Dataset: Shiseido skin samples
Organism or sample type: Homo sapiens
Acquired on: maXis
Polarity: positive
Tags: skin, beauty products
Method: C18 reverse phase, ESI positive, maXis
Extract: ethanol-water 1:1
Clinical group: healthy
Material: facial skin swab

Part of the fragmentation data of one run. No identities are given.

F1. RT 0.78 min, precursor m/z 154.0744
#Mass intensity
96.033 8
98.002 9
105.040 14
109.061 6
125.053 8
134.061 11
135.946 7
136.106 14
151.029 7
154.075 100

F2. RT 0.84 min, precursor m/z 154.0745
#Mass intensity
87.029 11
105.039 10
114.044 5
115.007 3
125.054 7
133.016 5
134.059 12
136.103 3
151.026 4
154.075 100

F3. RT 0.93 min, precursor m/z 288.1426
#Mass intensity
95.086 5
114.045 8
154.075 100
157.085 9
221.117 4
228.122 10
241.039 4
243.143 6
259.036 4
288.144 63

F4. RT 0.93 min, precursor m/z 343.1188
#Mass intensity
171.035 18
207.050 29
209.070 45
227.035 98
229.036 23
247.048 30
278.188 16
307.116 18
307.146 100
343.120 57

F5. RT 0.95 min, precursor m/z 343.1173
#Mass intensity
173.050 10
175.095 10
191.057 35
209.025 15
209.068 17
227.037 100
231.096 9
307.139 95
327.196 13
343.120 68

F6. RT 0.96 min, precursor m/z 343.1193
#Mass intensity
168.058 14
169.064 12
181.031 17
190.045 12
191.059 37
209.027 25
209.069 22
227.036 47
229.032 33
307.140 100

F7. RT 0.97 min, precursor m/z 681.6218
#Mass intensity
154.074 100
173.045 7
191.065 11
209.070 7
307.142 20
545.974 8
547.532 62
548.028 9
556.540 18
614.582 8

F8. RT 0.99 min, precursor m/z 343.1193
#Mass intensity
140.108 17
191.054 26
209.067 21
227.035 80
245.049 31
307.143 90
307.175 25
308.146 29
341.269 18
343.121 100

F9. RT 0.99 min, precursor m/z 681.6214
#Mass intensity
154.077 77
209.069 9
307.143 19
308.148 8
547.527 100
548.031 20
556.534 17
557.036 9
614.578 18
615.090 11

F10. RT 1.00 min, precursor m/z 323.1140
#Mass intensity
134.974 19
164.985 24
177.997 24
180.009 22
191.060 21
206.021 29
207.031 31
219.056 21
262.133 20
323.117 100

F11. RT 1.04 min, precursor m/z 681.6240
#Mass intensity
154.074 100
209.065 14
307.140 31
308.144 15
547.527 63
548.027 34
548.525 11
556.540 13
614.577 24
677.959 11

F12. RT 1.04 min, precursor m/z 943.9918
#Mass intensity
253.128 2
445.049 3
519.616 9
649.840 5
673.414 11
758.335 8
806.706 9
846.739 11
943.984 100

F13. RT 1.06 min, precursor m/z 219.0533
#Mass intensity
114.045 9
115.008 9
131.000 13
133.020 10
154.076 100
171.030 9
191.057 46
207.052 12
209.070 34
219.055 44

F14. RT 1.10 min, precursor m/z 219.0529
#Mass intensity
115.008 24
130.998 16
154.074 59
171.039 23
173.051 17
187.037 14
207.054 45
208.061 16
209.070 64
219.055 100

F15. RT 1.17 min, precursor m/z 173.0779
#Mass intensity
109.100 26
134.075 22
134.974 31
137.066 24
154.073 25
156.958 11
163.957 35
173.076 100

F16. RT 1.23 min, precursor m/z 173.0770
#Mass intensity
90.005 2
115.969 10
124.973 11
133.981 13
152.043 12
154.074 25
165.030 12
173.078 100

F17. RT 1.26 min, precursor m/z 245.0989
#Mass intensity
115.010 10
152.986 6
179.130 9
183.113 5
222.941 6
229.118 4
245.099 100

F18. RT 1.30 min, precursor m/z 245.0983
#Mass intensity
130.060 14
170.965 11
177.908 12
183.054 8
203.048 9
207.988 12
216.963 11
228.908 9
229.152 13
245.099 100

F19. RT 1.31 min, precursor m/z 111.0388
#Mass intensity
79.016 92
97.029 100
99.016 99

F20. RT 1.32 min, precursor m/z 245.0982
#Mass intensity
84.959 7
210.999 18
229.128 8
245.097 100

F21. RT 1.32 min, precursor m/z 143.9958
#Mass intensity
84.959 100
99.003 20
106.940 18
106.963 39
107.087 23
108.986 24
120.022 43
126.989 23
138.993 31
143.999 52

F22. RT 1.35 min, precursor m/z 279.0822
#Mass intensity
87.046 21
149.024 21
195.924 13
209.072 16
219.053 37
221.062 16
233.069 27
237.066 100
261.961 16
263.915 23

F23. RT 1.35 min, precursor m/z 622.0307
#Mass intensity
311.950 10
415.956 11
460.819 13
469.080 10
484.809 14
536.551 16
540.010 14
552.756 12
558.006 10
622.030 100

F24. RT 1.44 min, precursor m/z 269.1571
#Mass intensity
119.069 19
154.057 17
157.084 38
163.099 21
194.909 21
214.911 14
230.930 15
245.101 17
252.963 15
269.154 100

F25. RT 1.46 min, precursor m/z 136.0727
#Mass intensity
99.967 11
117.101 11
136.071 100

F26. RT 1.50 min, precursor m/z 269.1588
#Mass intensity
90.976 26
101.060 32
107.073 22
151.101 18
157.081 100
157.107 19
207.126 22
234.950 52
251.094 18
269.156 81

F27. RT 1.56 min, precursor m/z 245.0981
#Mass intensity
139.051 9
162.898 8
168.016 2
216.047 4
226.114 7
245.097 100

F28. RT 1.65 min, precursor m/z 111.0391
#Mass intensity
88.023 26
90.527 100
99.530 28
107.518 17
108.537 52
111.040 27

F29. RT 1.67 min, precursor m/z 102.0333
#Mass intensity
84.960 100
88.026 24
97.025 42

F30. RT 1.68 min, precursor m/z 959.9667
#Mass intensity
633.750 29
663.787 23
676.711 21
679.270 27
801.680 27
802.695 21
817.632 26
842.744 28
957.997 26
959.970 100

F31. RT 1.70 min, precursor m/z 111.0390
#Mass intensity
88.024 65
97.030 100
99.013 59
102.034 38
109.036 38

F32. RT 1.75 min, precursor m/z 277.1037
#Mass intensity
131.004 13
162.012 10
191.058 15
209.068 14
234.960 11
235.954 11
237.065 24
257.041 11
257.299 12
277.106 100

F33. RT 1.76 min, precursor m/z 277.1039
#Mass intensity
89.060 8
184.095 7
194.908 11
225.912 9
233.894 10
251.090 10
252.953 7
259.045 9
266.950 11
277.104 100

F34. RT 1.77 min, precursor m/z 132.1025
#Mass intensity
86.095 18
87.045 20
89.059 14
113.962 12
114.962 21
132.105 100

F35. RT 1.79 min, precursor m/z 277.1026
#Mass intensity
110.025 12
183.907 8
194.916 6
198.928 6
212.918 8
231.057 7
237.067 8
269.914 7
275.145 7
277.105 100

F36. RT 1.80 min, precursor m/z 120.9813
#Mass intensity
84.960 100
84.976 18
102.968 92
102.993 18
103.029 21
110.019 23
120.980 65

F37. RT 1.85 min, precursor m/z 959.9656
#Mass intensity
317.943 18
369.407 28
639.730 20
736.371 14
757.578 16
779.839 22
786.078 13
834.749 14
941.504 18
959.975 100

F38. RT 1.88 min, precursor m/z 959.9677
#Mass intensity
467.868 15
574.006 22
634.760 16
711.911 29
763.094 17
782.358 13
825.953 17
949.989 17
957.993 13
959.971 100

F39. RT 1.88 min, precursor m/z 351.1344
#Mass intensity
197.000 46
292.909 39
296.864 36
307.134 37
320.877 40
330.876 41
331.891 43
332.924 37
349.185 58
351.138 100

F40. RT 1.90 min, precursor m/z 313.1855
#Mass intensity
86.096 11
99.045 11
101.060 9
119.073 9
145.085 28
189.115 9
240.148 9
251.076 13
276.904 13
313.185 100

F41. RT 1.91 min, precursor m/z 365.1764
#Mass intensity
141.088 7
159.082 7
177.904 8
205.036 8
223.118 9
264.911 7
279.843 7
303.134 8
339.922 9
365.179 100

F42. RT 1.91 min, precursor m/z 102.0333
#Mass intensity
88.023 48
88.218 5
88.251 11
97.029 100
97.989 28
99.531 52

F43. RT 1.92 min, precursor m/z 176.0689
#Mass intensity
125.003 7
147.031 8
154.056 11
157.087 10
172.999 8
176.068 100

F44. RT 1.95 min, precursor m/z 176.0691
#Mass intensity
84.957 5
101.056 7
130.083 7
138.963 5
141.045 7
145.051 6
154.059 11
156.974 12
157.964 5
176.068 100

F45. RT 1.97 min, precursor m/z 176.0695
#Mass intensity
110.069 3
138.968 8
141.049 6
141.962 5
145.981 3
154.056 24
156.970 9
157.086 6
158.004 6
176.069 100

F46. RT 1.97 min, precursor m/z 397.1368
#Mass intensity
173.115 4
175.025 10
219.053 8
237.083 4
263.077 8
271.924 4
307.109 13
351.135 100
352.136 16
370.923 6

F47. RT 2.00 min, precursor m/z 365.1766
#Mass intensity
145.015 17
157.082 15
203.110 18
279.059 11
300.906 11
304.142 16
319.108 12
321.114 24
339.134 17
365.177 100

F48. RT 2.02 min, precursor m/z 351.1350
#Mass intensity
189.048 25
191.055 22
221.141 24
233.027 21
237.062 38
251.082 25
304.209 24
323.035 26
333.147 22
351.134 100

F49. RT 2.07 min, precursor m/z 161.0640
#Mass intensity
84.958 5
100.990 5
117.038 7
126.040 9
139.050 15
139.087 3
143.004 3
143.996 2
148.057 12
161.064 100

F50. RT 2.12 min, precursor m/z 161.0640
#Mass intensity
104.029 1
117.038 3
120.981 1
126.044 4
131.978 1
132.099 1
135.052 1
139.050 14
148.057 3
161.064 100

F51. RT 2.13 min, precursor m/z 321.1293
#Mass intensity
91.053 2
111.100 2
136.075 8
233.064 2
242.145 2
274.122 2
280.153 2
294.119 2
319.138 2
321.131 100

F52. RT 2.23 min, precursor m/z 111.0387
#Mass intensity
87.003 96
97.026 89
99.012 100

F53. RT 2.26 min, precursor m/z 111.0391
#Mass intensity
76.981 20
88.030 21
90.525 100
98.509 21
104.246 18
108.536 66

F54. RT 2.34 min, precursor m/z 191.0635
#Mass intensity
84.961 13
125.983 10
138.032 5
147.038 40
148.033 9
156.979 16
162.008 10
191.064 100

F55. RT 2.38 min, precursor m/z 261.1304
#Mass intensity
116.078 7
147.892 1
182.043 8
190.166 9
219.060 7
219.085 7
235.048 10
237.071 6
261.130 100

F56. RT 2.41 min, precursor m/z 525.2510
#Mass intensity
209.088 2
213.084 2
259.055 2
335.340 2
379.654 2
428.819 2
446.002 2
493.248 2
506.840 2
525.251 100

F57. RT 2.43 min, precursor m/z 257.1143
#Mass intensity
99.044 13
133.087 8
182.072 16
204.080 20
210.159 8
226.098 8
235.099 10
236.960 8
239.147 14
257.113 100

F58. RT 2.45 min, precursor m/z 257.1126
#Mass intensity
99.042 100
99.055 41
158.104 39
167.065 58
171.041 52
182.065 53
204.081 52
210.152 78
235.101 87
239.144 51

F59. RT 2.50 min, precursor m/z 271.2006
#Mass intensity
159.115 58
196.907 44
215.019 40
233.060 57
234.953 59
237.093 37
252.960 100
253.885 64
254.137 87
254.177 50

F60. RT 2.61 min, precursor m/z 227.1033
#Mass intensity
148.052 1
161.066 8
183.076 8
189.039 7
205.091 21
207.059 5
209.073 2
210.061 2
223.049 2
227.103 100

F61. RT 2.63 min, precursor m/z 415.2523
#Mass intensity
89.059 29
133.086 77
177.115 36
201.129 16
221.125 16
309.814 18
338.958 19
345.900 24
396.202 20
415.248 100

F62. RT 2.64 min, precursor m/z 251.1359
#Mass intensity
119.029 8
191.103 100
192.105 16
198.930 10
205.014 7
213.916 10
216.944 8
230.934 9
234.949 33
251.133 10

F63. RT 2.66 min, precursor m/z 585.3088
#Mass intensity
283.066 5
312.245 5
435.150 5
498.173 6
523.273 29
524.270 9
525.286 5
544.945 6
562.294 7
585.308 100

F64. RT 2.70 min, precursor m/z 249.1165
#Mass intensity
161.066 3
183.078 2
189.043 3
196.083 1
205.092 2
207.056 3
219.087 1
227.104 12
233.070 4
249.116 100

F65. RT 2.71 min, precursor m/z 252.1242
#Mass intensity
145.050 17
154.071 22
198.927 69
201.076 19
216.939 17
229.097 15
230.032 14
234.949 100
237.138 16
241.943 16

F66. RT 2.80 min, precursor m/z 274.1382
#Mass intensity
133.088 28
139.044 24
193.064 66
207.086 28
211.048 25
219.080 72
251.109 27
257.247 24
263.107 65
274.137 100

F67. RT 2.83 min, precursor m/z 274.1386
#Mass intensity
100.070 62
104.878 14
132.106 81
179.224 11
189.025 71
193.944 88
256.012 9
269.927 54
274.136 100

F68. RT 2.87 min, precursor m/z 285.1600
#Mass intensity
89.060 100
133.086 48
144.076 46
166.086 34
177.112 53
191.880 23
202.109 23
257.162 23
263.107 49
283.173 56

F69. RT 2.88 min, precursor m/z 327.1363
#Mass intensity
115.004 9
119.015 9
181.050 12
195.123 9
225.061 15
233.076 11
251.078 25
277.096 28
304.135 100
321.126 21

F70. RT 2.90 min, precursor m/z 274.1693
#Mass intensity
90.066 78
107.083 80
133.081 81
177.110 75
216.940 95
218.017 76
227.011 86
231.016 83
237.050 100
239.154 82

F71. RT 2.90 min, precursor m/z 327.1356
#Mass intensity
145.101 35
181.048 60
207.054 43
233.068 35
249.110 42
262.038 40
283.175 37
304.138 100
321.127 37
325.267 51

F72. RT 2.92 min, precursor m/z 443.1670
#Mass intensity
186.167 24
216.119 21
233.168 22
272.201 22
284.694 22
331.041 31
405.394 24
406.701 28
426.756 29
443.167 100

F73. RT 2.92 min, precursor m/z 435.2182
#Mass intensity
146.122 31
188.069 26
241.155 26
244.057 21
248.089 31
249.106 22
414.180 38
425.716 37
433.279 25
435.221 100

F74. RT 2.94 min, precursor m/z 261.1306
#Mass intensity
191.061 6
196.117 5
219.056 10
227.105 10
227.162 8
231.079 3
237.065 10
251.092 11
259.095 6
261.129 100

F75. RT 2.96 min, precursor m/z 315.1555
#Mass intensity
89.060 11
133.087 5
189.041 4
218.100 5
221.139 5
233.067 7
271.131 6
277.095 5
293.144 8
315.156 100

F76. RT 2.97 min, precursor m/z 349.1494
#Mass intensity
143.097 19
189.045 28
196.124 13
233.070 46
251.082 20
277.095 18
299.951 18
326.153 100
326.652 56
331.209 14

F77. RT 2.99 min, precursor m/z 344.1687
#Mass intensity
95.086 12
137.060 7
141.089 5
173.050 6
207.145 5
227.036 8
254.138 100
255.141 11
326.180 5
344.166 24

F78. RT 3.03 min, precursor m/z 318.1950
#Mass intensity
89.060 93
102.065 8
133.086 100
134.088 8
168.107 9
175.092 8
177.111 66
221.139 21
239.150 11
283.174 12

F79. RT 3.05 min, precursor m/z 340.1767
#Mass intensity
148.097 19
180.081 14
225.063 20
244.909 15
253.149 15
279.184 15
297.275 16
338.102 20
338.167 15
340.180 100

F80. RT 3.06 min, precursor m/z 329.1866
#Mass intensity
108.074 55
133.085 72
221.135 50
223.084 100
262.165 77
270.206 54
288.900 53
290.896 64
306.129 66
327.197 65

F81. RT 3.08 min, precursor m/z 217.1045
#Mass intensity
100.075 6
119.000 2
158.082 7
173.061 4
175.970 5
191.067 4
209.064 3
217.105 100

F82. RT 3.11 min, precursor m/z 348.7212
#Mass intensity
89.060 99
133.085 100
144.078 30
166.092 30
177.113 56
199.123 27
221.136 18
232.137 20
296.182 17
340.208 19

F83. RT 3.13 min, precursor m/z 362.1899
#Mass intensity
121.109 70
259.990 73
263.072 100
277.023 90
288.157 66
303.167 94
305.117 64
329.257 62
336.923 64
360.247 76

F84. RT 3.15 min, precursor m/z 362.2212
#Mass intensity
89.060 94
107.071 7
124.082 8
133.086 100
155.098 16
177.111 75
199.125 11
221.138 14
283.175 12
327.204 10

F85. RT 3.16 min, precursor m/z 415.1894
#Mass intensity
207.052 12
233.068 13
251.081 20
277.094 11
381.196 8
381.694 7
384.206 6
392.186 100
392.687 43
393.192 12

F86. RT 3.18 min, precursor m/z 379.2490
#Mass intensity
107.085 89
131.053 78
188.100 77
231.097 92
271.128 94
290.899 90
330.896 95
360.888 77
377.184 83
379.254 100

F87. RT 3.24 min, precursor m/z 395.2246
#Mass intensity
89.060 45
177.113 100
195.022 49
249.064 48
291.085 44
318.387 46
331.881 41
337.385 40
339.186 45
354.915 42

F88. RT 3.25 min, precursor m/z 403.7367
#Mass intensity
89.060 53
102.068 6
133.086 100
155.100 8
177.112 68
199.125 10
221.135 16
239.148 6
283.176 10
327.197 8

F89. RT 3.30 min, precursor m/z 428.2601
#Mass intensity
89.060 66
124.080 7
133.086 100
134.090 7
155.098 15
177.112 50
199.126 15
221.139 22
243.152 8
283.173 7

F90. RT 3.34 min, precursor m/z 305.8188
#Mass intensity
85.066 64
183.067 73
186.073 58
219.097 62
233.070 60
258.934 75
261.094 72
261.874 83
304.185 60
305.814 100

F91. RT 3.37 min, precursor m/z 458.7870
#Mass intensity
89.060 89
133.087 100
166.089 11
177.112 60
188.103 15
210.116 9
221.139 27
232.129 11
254.142 10
450.285 15

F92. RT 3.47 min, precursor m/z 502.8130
#Mass intensity
89.059 66
117.091 14
133.086 100
134.086 13
175.099 13
177.109 39
188.103 12
221.141 18
283.175 12
327.199 13

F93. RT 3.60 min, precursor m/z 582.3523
#Mass intensity
89.060 55
102.067 9
133.086 100
155.096 11
175.095 11
177.112 74
221.138 30
243.150 9
265.166 12
283.172 9

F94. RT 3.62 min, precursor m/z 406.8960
#Mass intensity
89.060 52
102.068 7
124.080 12
133.086 100
155.099 11
177.111 61
199.123 9
221.137 21
239.149 9
283.174 15

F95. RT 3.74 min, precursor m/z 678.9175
#Mass intensity
89.059 27
133.086 100
162.086 21
175.094 26
177.113 38
221.134 30
303.083 24
353.227 23
489.255 24
574.435 21

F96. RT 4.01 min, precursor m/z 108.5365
#Mass intensity
88.022 23
90.526 46
97.514 55
98.512 100
101.856 9
106.534 16

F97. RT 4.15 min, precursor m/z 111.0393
#Mass intensity
79.012 36
87.004 43
88.025 100
93.984 33
97.029 90
99.010 63
100.035 63
108.954 27

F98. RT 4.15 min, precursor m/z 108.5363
#Mass intensity
80.741 4
89.960 24
98.012 23
98.512 100

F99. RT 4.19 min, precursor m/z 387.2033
#Mass intensity
107.090 41
292.852 44
314.841 71
314.892 40
334.861 46
368.165 38
368.888 45
369.196 91
370.884 91
387.203 100

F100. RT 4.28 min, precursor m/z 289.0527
#Mass intensity
124.063 20
195.907 17
217.113 11
252.230 38
253.233 14
260.056 11
269.147 13
287.112 14
287.138 11
289.053 100

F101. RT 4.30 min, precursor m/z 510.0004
#Mass intensity
133.087 48
177.113 21
479.379 14
498.496 40
503.314 13
507.297 100
507.500 84
507.802 62
507.998 16
508.301 43

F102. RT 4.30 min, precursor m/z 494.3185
#Mass intensity
89.061 57
103.075 100
118.095 40
147.103 49
177.117 43
199.122 40
338.224 40
395.426 42
450.878 46
492.288 85

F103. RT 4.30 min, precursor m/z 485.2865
#Mass intensity
89.072 37
103.076 100
133.088 49
144.077 36
200.134 56
217.120 39
274.906 37
446.887 65
469.761 37
485.283 45

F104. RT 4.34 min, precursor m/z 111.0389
#Mass intensity
88.024 100
96.007 26
97.029 27

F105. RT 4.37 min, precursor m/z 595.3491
#Mass intensity
103.075 28
147.101 11
177.112 6
419.250 5
486.899 6
563.388 5
592.339 5
592.872 19
593.365 17
595.349 100

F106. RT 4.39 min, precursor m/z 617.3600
#Mass intensity
103.076 19
147.098 12
249.177 5
280.082 5
297.696 5
482.742 5
614.353 8
614.886 11
615.389 6
617.362 100

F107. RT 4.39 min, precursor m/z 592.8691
#Mass intensity
89.059 45
103.075 87
133.083 28
143.004 25
147.101 100
175.101 28
383.878 25
574.477 25
575.972 27
591.324 35

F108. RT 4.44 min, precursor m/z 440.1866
#Mass intensity
189.161 7
214.982 8
232.995 7
251.004 7
311.030 10
367.019 9
407.323 5
431.185 10
431.690 8
440.187 100

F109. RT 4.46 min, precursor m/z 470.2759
#Mass intensity
103.073 26
147.104 24
171.117 21
177.109 29
231.143 27
290.904 22
411.138 26
467.772 26
468.280 32
470.280 100

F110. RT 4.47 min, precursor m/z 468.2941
#Mass intensity
117.086 100
121.086 47
147.099 55
161.114 62
162.105 78
177.112 82
347.871 45
351.214 56
353.214 44
447.853 46

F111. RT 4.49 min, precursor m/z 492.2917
#Mass intensity
117.091 100
133.089 46
147.097 41
177.113 52
261.148 43
266.137 41
315.173 38
465.833 39
489.279 47
490.281 49

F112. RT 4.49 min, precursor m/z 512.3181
#Mass intensity
89.060 59
103.075 100
117.090 38
133.083 29
147.101 91
161.115 60
221.147 33
365.233 26
498.506 39
507.497 86

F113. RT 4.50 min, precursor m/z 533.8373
#Mass intensity
89.061 22
103.075 100
117.093 21
133.086 27
147.103 23
161.119 20
177.109 15
180.103 16
435.213 17
533.842 49

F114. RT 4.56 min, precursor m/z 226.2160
#Mass intensity
163.003 15
193.041 24
193.136 27
219.067 16
226.218 100

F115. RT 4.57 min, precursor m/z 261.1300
#Mass intensity
170.123 4
189.008 4
211.095 5
253.104 8
253.949 9
261.129 100

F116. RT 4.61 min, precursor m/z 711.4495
#Mass intensity
177.110 6
271.118 4
407.249 4
411.155 3
546.299 4
658.697 4
705.714 3
709.414 4
709.945 7
711.448 100

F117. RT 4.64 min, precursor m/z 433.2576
#Mass intensity
103.076 35
234.934 16
239.155 23
275.154 35
370.904 17
404.846 15
417.223 18
430.976 17
431.258 25
433.259 100

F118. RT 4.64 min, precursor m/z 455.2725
#Mass intensity
103.077 14
147.102 13
199.094 11
204.098 9
215.145 11
260.152 10
342.686 9
344.929 13
453.365 9
455.271 100
